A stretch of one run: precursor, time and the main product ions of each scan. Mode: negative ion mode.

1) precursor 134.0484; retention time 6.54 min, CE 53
91.9888 ... 100 | 91.9949 ... 69
134.0488 ... 44 | 116.0084 ... 42
107.0377 ... 38 | 87.9137 ... 34

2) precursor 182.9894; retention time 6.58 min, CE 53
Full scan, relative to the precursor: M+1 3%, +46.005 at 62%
68.9959 ... 100 | 112.9872 ... 21

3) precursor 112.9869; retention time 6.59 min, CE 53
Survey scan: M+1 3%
68.9958 ... 100 | 112.9872 ... 6
91.9905 ... 2 | 52.9661 ... 2

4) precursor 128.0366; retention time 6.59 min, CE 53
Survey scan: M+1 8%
128.0371 ... 100 | 91.9911 ... 23
86.0787 ... 17 | 114.0948 ... 16
64.9726 ... 15

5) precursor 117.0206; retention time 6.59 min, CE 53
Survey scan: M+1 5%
73.0297 ... 100 | 117.0213 ... 22
81.0835 ... 11 | 91.6268 ... 11
73.8485 ... 10 | 55.2168 ... 9

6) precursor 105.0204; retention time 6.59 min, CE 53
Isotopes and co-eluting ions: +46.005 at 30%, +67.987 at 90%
91.9911 ... 100 | 105.0207 ... 40
72.9933 ... 18 | 75.0092 ... 16

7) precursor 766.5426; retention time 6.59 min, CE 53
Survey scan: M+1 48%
78.9594 ... 100 | 91.9912 ... 22
728.2725 ... 16 | 154.9582 ... 14
220.0087 ... 13

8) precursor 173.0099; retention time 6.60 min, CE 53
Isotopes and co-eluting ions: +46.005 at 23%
91.9918 ... 100 | 165.5711 ... 16
65.8694 ... 15 | 118.7233 ... 15
141.3566 ... 15 | 88.7114 ... 14
106.6632 ... 14 | 103.9761 ... 13
101.6446 ... 13 | 51.2900 ... 11

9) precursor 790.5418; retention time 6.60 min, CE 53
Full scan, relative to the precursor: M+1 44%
78.9595 ... 100 | 91.9941 ... 65
790.5441 ... 42 | 91.9878 ... 40
166.0553 ... 20 | 394.1454 ... 18
62.9643 ... 17 | 174.8595 ... 17
171.0926 ... 16 | 77.9984 ... 15
318.3375 ... 15

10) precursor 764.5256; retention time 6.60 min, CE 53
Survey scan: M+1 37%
91.9934 ... 100 | 78.9596 ... 92
91.9873 ... 42 | 764.5267 ... 30
281.2532 ... 21 | 208.7733 ... 21
476.8994 ... 20 | 424.5009 ... 19
172.8063 ... 17

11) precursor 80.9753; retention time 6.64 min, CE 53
68.4600 ... 100 | 53.2780 ... 95
54.7980 ... 83

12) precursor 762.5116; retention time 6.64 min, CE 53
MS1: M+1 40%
78.9597 ... 100 | 91.9937 ... 73
91.9875 ... 42 | 762.5184 ... 28
310.0131 ... 24 | 759.5023 ... 20
447.8665 ... 18 | 125.8773 ... 17
305.2726 ... 16

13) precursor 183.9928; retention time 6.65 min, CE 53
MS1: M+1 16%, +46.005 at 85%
68.9958 ... 100 | 91.9920 ... 46
143.1085 ... 20 | 91.9864 ... 20

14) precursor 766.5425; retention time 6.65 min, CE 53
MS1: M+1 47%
91.9943 ... 100 | 78.9595 ... 94
91.9879 ... 92 | 403.9177 ... 27
679.1177 ... 26 | 363.2108 ... 26
209.1760 ... 23

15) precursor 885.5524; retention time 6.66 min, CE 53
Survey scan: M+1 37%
78.9595 ... 100 | 885.5563 ... 23
91.9925 ... 17 | 96.9709 ... 8
283.2651 ... 5 | 152.9976 ... 3
780.1082 ... 3 | 670.0927 ... 3
632.4141 ... 3 | 514.0662 ... 3
747.8457 ... 2 | 329.6834 ... 2
108.0980 ... 2 | 101.0058 ... 2

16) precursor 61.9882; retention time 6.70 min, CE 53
61.9884 ... 100

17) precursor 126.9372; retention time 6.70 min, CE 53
82.9467 ... 100 | 91.9912 ... 61
72.0202 ... 35 | 116.4988 ... 32
61.6761 ... 31

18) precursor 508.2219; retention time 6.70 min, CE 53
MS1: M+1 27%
79.9577 ... 100 | 508.2222 ... 16
80.9656 ... 12 | 330.1761 ... 10
90.0322 ... 8 | 237.1826 ... 8
104.0516 ... 7

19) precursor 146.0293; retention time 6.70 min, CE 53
91.9904 ... 100 | 131.9719 ... 92
80.5954 ... 85 | 66.2369 ... 85
84.5479 ... 71 | 55.8480 ... 67
53.6124 ... 65

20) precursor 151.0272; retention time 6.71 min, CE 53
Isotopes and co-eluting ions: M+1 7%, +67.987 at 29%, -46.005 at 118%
91.9887 ... 100 | 151.0267 ... 48
91.9949 ... 46 | 69.2296 ... 19
53.4530 ... 19 | 64.3263 ... 18

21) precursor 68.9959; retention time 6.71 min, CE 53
51.4309 ... 100

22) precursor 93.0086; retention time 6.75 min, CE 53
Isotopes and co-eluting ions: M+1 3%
59.5531 ... 100 | 73.3323 ... 97
51.0520 ... 92 | 78.4009 ... 92

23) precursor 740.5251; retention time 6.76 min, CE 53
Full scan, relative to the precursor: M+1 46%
78.9594 ... 100 | 740.5311 ... 45
91.9941 ... 22 | 91.9876 ... 17
279.2335 ... 14 | 281.2516 ... 9
116.1016 ... 7 | 171.8849 ... 7
62.9641 ... 7 | 643.5590 ... 6
93.9792 ... 6 | 98.1124 ... 6
150.1920 ... 6

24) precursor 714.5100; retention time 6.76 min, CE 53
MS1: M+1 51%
78.9594 ... 100 | 91.9931 ... 47
714.5181 ... 40 | 279.2340 ... 25
255.2343 ... 15 | 323.0844 ... 10
418.8902 ... 10 | 199.0404 ... 10
278.8397 ... 9 | 116.0159 ... 9
314.8060 ... 8

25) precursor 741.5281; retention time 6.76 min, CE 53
78.9594 ... 100 | 741.5345 ... 38
655.1924 ... 21 | 432.9742 ... 20
289.8040 ... 20 | 91.9925 ... 18
109.9683 ... 18

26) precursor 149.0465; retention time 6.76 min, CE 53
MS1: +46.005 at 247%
70.7980 ... 100 | 73.0837 ... 93
67.1481 ... 92 | 51.5890 ... 88
51.5150 ... 77

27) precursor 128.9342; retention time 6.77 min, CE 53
84.9436 ... 100 | 91.9908 ... 60
107.5507 ... 59 | 88.6170 ... 58
127.2081 ... 56 | 102.1744 ... 52
62.0714 ... 46

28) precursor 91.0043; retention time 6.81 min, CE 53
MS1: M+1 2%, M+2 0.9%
77.7833 ... 100 | 55.6646 ... 97
51.4932 ... 93 | 55.3398 ... 89
60.4548 ... 88

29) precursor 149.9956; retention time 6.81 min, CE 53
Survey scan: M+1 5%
91.9882 ... 100 | 91.9946 ... 77
121.9125 ... 31 | 149.9950 ... 27
60.9480 ... 26 | 58.9274 ... 23
50.0225 ... 21

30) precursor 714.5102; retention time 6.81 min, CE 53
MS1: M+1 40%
78.9595 ... 100 | 91.9911 ... 15
411.1906 ... 13 | 141.0406 ... 12
302.7275 ... 11 | 388.2601 ... 11
127.9143 ... 10 | 184.0588 ... 10
62.9643 ... 9 | 60.9309 ... 9
67.0419 ... 9

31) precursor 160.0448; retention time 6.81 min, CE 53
91.9904 ... 100 | 84.0704 ... 15
59.0218 ... 14 | 51.0178 ... 13

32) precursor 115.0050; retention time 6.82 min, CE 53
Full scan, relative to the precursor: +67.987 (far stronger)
111.3229 ... 100 | 59.4651 ... 100
110.1096 ... 100 | 57.5184 ... 100
72.2371 ... 98

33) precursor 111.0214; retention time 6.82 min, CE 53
105.9711 ... 100 | 69.4022 ... 88

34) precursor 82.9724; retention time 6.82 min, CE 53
57.5382 ... 100 | 63.6725 ... 77
50.7389 ... 70

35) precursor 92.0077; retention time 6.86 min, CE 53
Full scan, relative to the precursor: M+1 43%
64.8323 ... 100 | 63.2716 ... 87
59.9840 ... 71 | 50.9335 ... 65

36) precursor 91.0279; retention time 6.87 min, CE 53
85.4307 ... 100 | 59.0404 ... 99
64.8443 ... 90 | 69.2433 ... 84
55.5932 ... 83

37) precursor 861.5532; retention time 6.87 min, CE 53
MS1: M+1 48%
78.9594 ... 100 | 283.2648 ... 10
861.5502 ... 9 | 96.9708 ... 9
240.2953 ... 5 | 595.3394 ... 5
82.0854 ... 4 | 71.9360 ... 4
289.8713 ... 4

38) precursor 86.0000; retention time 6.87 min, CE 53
86.0006 ... 100 | 65.6177 ... 55
82.8398 ... 53 | 60.1861 ... 51

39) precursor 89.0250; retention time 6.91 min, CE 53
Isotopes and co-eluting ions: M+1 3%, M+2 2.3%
89.0251 ... 100 | 87.0092 ... 3
62.9361 ... 2 | 85.6566 ... 2
67.2665 ... 2

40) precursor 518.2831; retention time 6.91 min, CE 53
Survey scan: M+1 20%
518.2891 ... 100 | 81.9537 ... 82
79.9577 ... 27 | 91.9905 ... 19
82.9617 ... 13 | 83.9580 ... 9
83.9528 ... 6 | 80.9655 ... 4
126.0043 ... 4 | 185.7750 ... 3
288.0862 ... 3 | 68.9262 ... 2

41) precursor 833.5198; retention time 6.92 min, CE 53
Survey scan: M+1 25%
78.9594 ... 100 | 833.5228 ... 15
255.2334 ... 8 | 96.9707 ... 6
279.2332 ... 4 | 152.9972 ... 3
91.9942 ... 3 | 91.9882 ... 3
241.0123 ... 3 | 758.7941 ... 2
336.1571 ... 2 | 625.4127 ... 2
195.0875 ... 2 | 101.9457 ... 1

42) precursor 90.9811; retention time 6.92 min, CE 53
87.0221 ... 100 | 74.1388 ... 100
56.6403 ... 87 | 51.4361 ... 87

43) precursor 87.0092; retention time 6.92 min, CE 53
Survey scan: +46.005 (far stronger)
53.5988 ... 100 | 56.3695 ... 97

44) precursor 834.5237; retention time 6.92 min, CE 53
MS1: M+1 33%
78.9596 ... 100 | 834.5284 ... 18
91.9896 ... 12 | 255.2334 ... 6
279.2319 ... 5 | 96.9705 ... 4
241.0112 ... 4 | 469.9546 ... 3

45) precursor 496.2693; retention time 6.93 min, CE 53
91.9893 ... 100 | 250.8991 ... 78
175.0382 ... 77 | 280.7407 ... 75
351.6609 ... 71 | 194.8694 ... 70
299.3159 ... 69 | 267.9557 ... 69
131.0549 ... 64 | 71.1046 ... 54

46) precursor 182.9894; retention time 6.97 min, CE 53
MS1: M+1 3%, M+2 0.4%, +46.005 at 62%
68.9959 ... 100 | 112.9870 ... 21

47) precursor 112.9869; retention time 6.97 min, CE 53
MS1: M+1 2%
68.9958 ... 100 | 91.9909 ... 3
112.9872 ... 3 | 78.8424 ... 3
77.7354 ... 2 | 91.5455 ... 2
67.4179 ... 2 | 72.4556 ... 2
51.2637 ... 2

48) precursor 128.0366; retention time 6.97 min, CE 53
128.0368 ... 100 | 91.9915 ... 20
87.1740 ... 15 | 79.7582 ... 15
53.8661 ... 13 | 53.4204 ... 13

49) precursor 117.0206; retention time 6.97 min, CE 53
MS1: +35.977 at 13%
73.0297 ... 100 | 91.9934 ... 46
117.0207 ... 32 | 79.9697 ... 11

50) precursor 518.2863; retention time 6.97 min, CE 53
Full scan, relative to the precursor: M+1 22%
518.2886 ... 100 | 81.9537 ... 71
79.9578 ... 22 | 81.9614 ... 12
82.9616 ... 12 | 83.9579 ... 9
91.9919 ... 8 | 108.9779 ... 7
83.9531 ... 5 | 126.0042 ... 4
98.9972 ... 2 | 233.2911 ... 2
196.1594 ... 2 | 228.1522 ... 2

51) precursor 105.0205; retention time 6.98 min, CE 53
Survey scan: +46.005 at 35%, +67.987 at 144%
91.9930 ... 100 | 105.0204 ... 46
73.5723 ... 21 | 72.9934 ... 20
51.2012 ... 18

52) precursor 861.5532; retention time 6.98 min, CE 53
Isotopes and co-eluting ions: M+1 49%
78.9594 ... 100 | 91.9887 ... 30
96.9706 ... 14 | 91.9949 ... 12
744.9630 ... 7 | 282.8995 ... 7
62.9613 ... 5

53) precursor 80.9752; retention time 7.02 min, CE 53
75.9282 ... 100 | 55.6084 ... 98
56.1658 ... 94

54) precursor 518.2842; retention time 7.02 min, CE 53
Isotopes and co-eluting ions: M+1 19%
518.2886 ... 100 | 81.9537 ... 81
79.9578 ... 21 | 82.9616 ... 10
81.9622 ... 10 | 83.9582 ... 9
108.9780 ... 6 | 83.9530 ... 5
126.0049 ... 3 | 80.9657 ... 2
82.9699 ... 2 | 344.2019 ... 2
84.9609 ... 2 | 213.9601 ... 2

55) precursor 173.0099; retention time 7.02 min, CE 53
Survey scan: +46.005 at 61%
91.9914 ... 100 | 151.1400 ... 23
124.9887 ... 21 | 162.0979 ... 20
147.9891 ... 20

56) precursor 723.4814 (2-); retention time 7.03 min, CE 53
279.2331 ... 100 | 723.4836 ... 89
152.9973 ... 34 | 165.6197 ... 12
225.9550 ... 11 | 679.2193 ... 11

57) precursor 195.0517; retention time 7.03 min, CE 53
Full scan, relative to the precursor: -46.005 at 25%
91.9896 ... 100 | 74.9524 ... 31
59.0139 ... 30 | 72.9952 ... 20

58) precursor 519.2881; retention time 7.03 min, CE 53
519.2896 ... 100 | 81.9536 ... 68
91.9925 ... 36 | 83.9580 ... 19
82.9615 ... 18 | 173.1125 ... 12
329.3781 ... 10 | 316.0115 ... 10
79.9580 ... 10 | 81.9614 ... 9
83.9531 ... 9 | 107.0385 ... 9
106.8936 ... 9

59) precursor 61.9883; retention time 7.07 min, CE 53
61.9883 ... 100

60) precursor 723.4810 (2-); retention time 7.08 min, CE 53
279.2331 ... 100 | 723.4824 ... 31
280.2368 ... 21 | 152.9971 ... 14
780.2741 ... 7 | 270.5358 ... 5
943.6871 ... 5 | 129.4814 ... 5
109.0166 ... 4 | 137.8920 ... 4

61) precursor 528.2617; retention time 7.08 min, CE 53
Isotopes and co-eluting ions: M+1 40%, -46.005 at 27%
79.9578 ... 100 | 528.2623 ... 68
80.9658 ... 11 | 91.9900 ... 9
106.9825 ... 8 | 195.1081 ... 7
414.7159 ... 7 | 355.3390 ... 5
418.8654 ... 5 | 394.7890 ... 5
178.0341 ... 5 | 124.0085 ... 5
113.0216 ... 5

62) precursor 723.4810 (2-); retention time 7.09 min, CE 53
279.2329 ... 100 | 280.2367 ... 33
152.9973 ... 20 | 281.2460 ... 10
284.0168 ... 9 | 1337.1385 ... 9
666.1124 ... 8 | 506.7209 ... 8
108.4447 ... 8 | 182.3067 ... 8
141.3920 ... 7 | 103.0968 ... 6
100.6007 ... 6 | 104.6746 ... 6

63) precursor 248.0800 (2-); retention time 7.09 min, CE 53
79.9577 ... 100 | 184.0026 ... 31
91.9916 ... 14 | 287.0395 ... 13
108.0233 ... 13 | 171.9845 ... 8
404.1722 ... 7 | 248.0810 ... 7
218.1707 ... 6 | 50.1184 ... 6
72.5253 ... 6 | 87.2683 ... 5

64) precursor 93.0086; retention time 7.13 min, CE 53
73.2734 ... 100 | 62.6244 ... 88
50.3146 ... 88 | 70.0510 ... 87
58.2568 ... 80

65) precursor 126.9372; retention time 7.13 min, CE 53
82.9464 ... 100 | 91.9915 ... 86
109.8581 ... 38 | 75.4614 ... 35
52.6288 ... 31 | 50.3926 ... 30

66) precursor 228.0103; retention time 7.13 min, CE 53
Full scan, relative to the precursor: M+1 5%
79.9577 ... 100 | 119.0522 ... 16
121.0314 ... 16 | 143.0521 ... 11
189.0576 ... 10 | 91.9914 ... 9
130.0441 ... 7 | 145.0676 ... 7
106.0440 ... 6 | 188.0336 ... 6
131.0517 ... 5 | 228.0114 ... 4
204.0291 ... 4 | 74.9123 ... 3

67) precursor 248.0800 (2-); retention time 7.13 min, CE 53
79.9578 ... 100 | 184.0031 ... 18
287.0386 ... 16 | 108.0228 ... 9
91.9905 ... 9 | 223.0768 ... 8
248.0812 ... 6 | 148.0543 ... 6
171.9852 ... 5 | 162.2546 ... 5
184.5040 ... 5 | 120.3071 ... 4
93.5139 ... 4 | 98.2267 ... 4

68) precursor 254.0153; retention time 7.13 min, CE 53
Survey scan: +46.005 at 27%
61.9883 ... 100 | 91.9905 ... 16
159.2646 ... 4 | 63.0192 ... 3
56.7863 ... 3 | 55.2076 ... 3
61.3539 ... 3 | 59.5283 ... 3

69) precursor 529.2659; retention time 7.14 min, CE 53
79.9578 ... 100 | 529.2672 ... 72
124.0092 ... 12 | 80.9660 ... 12
91.9890 ... 10 | 175.1140 ... 5
330.2981 ... 5 | 91.9942 ... 5
183.8539 ... 4 | 116.8488 ... 4

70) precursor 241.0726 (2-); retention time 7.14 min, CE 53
79.9578 ... 100 | 91.9930 ... 69
184.0030 ... 37 | 287.0394 ... 33
314.5258 ... 19 | 221.8129 ... 19
315.9861 ... 19 | 121.5810 ... 19
123.5837 ... 18 | 371.7377 ... 18
136.6048 ... 17 | 96.6393 ... 17
58.6276 ... 17 | 51.0490 ... 17

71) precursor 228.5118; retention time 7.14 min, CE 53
68.9959 ... 100 | 79.9579 ... 39
112.9871 ... 27 | 143.0512 ... 5
189.0567 ... 5 | 121.0315 ... 5
182.9895 ... 4 | 119.0519 ... 4
91.9939 ... 4 | 91.9889 ... 3
132.0871 ... 3

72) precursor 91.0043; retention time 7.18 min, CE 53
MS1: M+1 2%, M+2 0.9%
65.4865 ... 100 | 87.5786 ... 96
67.7171 ... 87 | 50.4865 ... 73

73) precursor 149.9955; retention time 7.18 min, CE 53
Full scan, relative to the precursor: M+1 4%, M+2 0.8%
91.9890 ... 100 | 149.9959 ... 60
106.0059 ... 34 | 89.8630 ... 30
58.0372 ... 25

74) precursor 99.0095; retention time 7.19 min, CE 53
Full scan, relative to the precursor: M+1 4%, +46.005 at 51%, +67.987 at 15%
71.0142 ... 100 | 91.0075 ... 73
91.9918 ... 73 | 78.2943 ... 62
63.4141 ... 60 | 69.5455 ... 60
84.7289 ... 56 | 93.8342 ... 56

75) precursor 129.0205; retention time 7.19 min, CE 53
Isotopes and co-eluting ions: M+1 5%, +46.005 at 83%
84.9438 ... 100 | 91.9925 ... 51
67.0191 ... 36 | 106.3839 ... 33
51.1873 ... 29 | 54.3551 ... 28

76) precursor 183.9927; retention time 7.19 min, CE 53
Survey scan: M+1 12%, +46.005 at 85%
68.9958 ... 100 | 69.9992 ... 53
113.9907 ... 22 | 112.9871 ... 16
162.1636 ... 12 | 73.0671 ... 11
60.0412 ... 11

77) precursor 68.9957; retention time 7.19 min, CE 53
54.3596 ... 100

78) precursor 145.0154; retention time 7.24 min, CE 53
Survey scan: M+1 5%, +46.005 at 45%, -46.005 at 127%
69.5561 ... 100 | 60.7981 ... 92
95.8722 ... 87 | 74.2874 ... 81
56.7261 ... 78 | 53.2097 ... 77
51.4138 ... 72

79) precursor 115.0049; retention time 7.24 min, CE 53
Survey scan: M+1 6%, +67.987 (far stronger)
91.9934 ... 100 | 111.9903 ... 71
101.6991 ... 64 | 57.2468 ... 60

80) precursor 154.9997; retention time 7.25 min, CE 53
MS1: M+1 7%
55.0189 ... 100 | 91.9917 ... 65
64.0905 ... 48 | 149.8889 ... 46

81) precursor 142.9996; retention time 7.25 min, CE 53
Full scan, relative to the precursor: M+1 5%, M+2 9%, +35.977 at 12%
84.4112 ... 100 | 106.7551 ... 90
53.4334 ... 82 | 89.0118 ... 80
64.2349 ... 77 | 71.7885 ... 76
56.7215 ... 70 | 51.3820 ... 67

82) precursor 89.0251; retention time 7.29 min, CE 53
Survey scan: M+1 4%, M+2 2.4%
89.0251 ... 100 | 71.0139 ... 3
87.0092 ... 2 | 79.1076 ... 1

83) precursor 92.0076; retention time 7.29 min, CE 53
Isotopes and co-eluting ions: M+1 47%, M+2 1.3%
55.8986 ... 100 | 56.9122 ... 90

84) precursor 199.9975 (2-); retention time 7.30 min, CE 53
79.9578 ... 100 | 121.0309 ... 51
119.0517 ... 24 | 80.9206 ... 7
160.0202 ... 7 | 241.4630 ... 6
87.4700 ... 6 | 165.6977 ... 6
91.9933 ... 6 | 99.9918 ... 5
75.7473 ... 5

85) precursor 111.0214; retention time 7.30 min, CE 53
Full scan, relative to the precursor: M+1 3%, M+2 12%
111.0218 ... 100 | 87.5865 ... 20
61.6707 ... 19

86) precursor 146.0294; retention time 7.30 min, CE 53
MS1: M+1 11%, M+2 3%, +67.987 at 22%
91.9908 ... 100 | 97.1707 ... 57
91.2621 ... 53 | 68.8921 ... 52
59.2087 ... 51 | 111.7098 ... 50
78.0218 ... 44 | 57.3496 ... 44

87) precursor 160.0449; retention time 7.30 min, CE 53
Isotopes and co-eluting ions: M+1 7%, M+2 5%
91.9898 ... 100 | 93.9870 ... 42
91.9948 ... 40 | 60.9271 ... 37

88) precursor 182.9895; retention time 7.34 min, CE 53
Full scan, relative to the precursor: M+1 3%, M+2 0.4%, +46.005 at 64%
68.9959 ... 100 | 112.9872 ... 23

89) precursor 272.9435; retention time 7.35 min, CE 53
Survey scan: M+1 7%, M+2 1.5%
80.9174 ... 100 | 78.9194 ... 2

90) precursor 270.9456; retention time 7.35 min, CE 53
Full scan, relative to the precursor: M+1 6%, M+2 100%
78.9193 ... 100 | 91.9921 ... 2

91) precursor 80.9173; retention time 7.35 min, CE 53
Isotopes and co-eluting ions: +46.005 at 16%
80.9174 ... 100 | 80.9658 ... 1

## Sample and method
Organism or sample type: Mus musculus
MS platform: Thermo Q Exactive Orbitrap
Treatment: vehicle (saline)
Time: 4 h after injection
Material: duodenum intestinal content
Run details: sample source: Intestinal content; treatment group: Vehicle; chromatography: HILIC; Merck SeQuant ZIC-HILIC (150 x 2.1 mm, 5 µm)
Dataset: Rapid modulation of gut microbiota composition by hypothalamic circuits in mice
